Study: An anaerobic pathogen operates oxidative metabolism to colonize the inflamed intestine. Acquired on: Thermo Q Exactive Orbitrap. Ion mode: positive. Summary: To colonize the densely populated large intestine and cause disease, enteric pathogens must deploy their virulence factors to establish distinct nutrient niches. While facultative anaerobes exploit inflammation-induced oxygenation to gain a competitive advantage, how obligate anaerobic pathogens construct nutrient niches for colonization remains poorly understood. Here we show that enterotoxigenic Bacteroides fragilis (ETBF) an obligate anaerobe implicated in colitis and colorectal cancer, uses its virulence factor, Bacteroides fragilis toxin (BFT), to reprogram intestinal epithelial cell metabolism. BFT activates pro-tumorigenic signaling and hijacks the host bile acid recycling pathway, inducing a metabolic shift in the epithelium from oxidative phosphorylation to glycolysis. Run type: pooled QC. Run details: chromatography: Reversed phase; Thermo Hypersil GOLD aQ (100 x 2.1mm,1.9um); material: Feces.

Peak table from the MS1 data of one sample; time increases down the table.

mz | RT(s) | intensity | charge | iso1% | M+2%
289.140 | 380 | 1.3e6 | - | - | -
474.260 | 380 | 9.5e5 | - | - | -
98.512 | 380 | 4.6e5 | - | - | -
403.255 | 380 | 4.2e5 | - | - | -
245.186 | 381 | 2.6e6 | - | - | -
671.360 | 381 | 1.4e6 | 2 | 68 | -
373.245 | 381 | 8.8e5 | - | - | -
377.146 | 381 | 6.5e5 | - | - | -
287.139 | 381 | 4.7e5 | - | - | -
227.128 | 381 | 3.4e5 | - | - | -
320.124 | 383 | 1.2e6 | 1 | 17 | -
510.255 | 383 | 8.1e5 | - | - | -
433.197 | 383 | 5.5e5 | 2 | 42 | -
263.103 | 383 | 5.4e5 | - | - | -
306.118 | 383 | 4.8e5 | - | - | -
418.706 | 384 | 1.4e6 | - | - | -
231.113 | 386 | 9.6e5 | - | - | -
660.226 | 386 | 5.0e5 | - | - | -
344.145 | 386 | 4.9e5 | - | - | -
329.716 | 387 | 3.8e5 | - | - | -
227.128 | 389 | 2.8e6 | - | - | -
118.086 | 389 | 1.8e6 | - | - | -
324.111 | 389 | 1.0e6 | - | - | -
244.155 | 389 | 1.0e6 | - | - | -
328.223 | 389 | 6.8e5 | - | - | -
565.156 | 389 | 4.9e5 | - | - | -
209.117 | 389 | 4.1e5 | - | - | -
288.192 | 390 | 1.1e6 | - | - | -
451.253 | 390 | 1.1e6 | - | - | -
345.213 | 390 | 8.3e5 | 1 | 14 | -
401.203 | 390 | 4.6e5 | - | - | -
506.309 | 392 | 1.9e6 | 1 | 22 | -
360.213 | 392 | 1.5e6 | 1 | 17 | -
318.202 | 392 | 1.4e6 | - | - | -
332.218 | 392 | 8.0e5 | - | - | -
319.202 | 392 | 8.0e5 | - | - | -
346.197 | 392 | 5.7e5 | - | - | -
359.229 | 392 | 4.9e5 | - | - | -
496.738 | 392 | 4.6e5 | 2 | 45 | -
363.729 | 393 | 9.0e5 | - | - | -
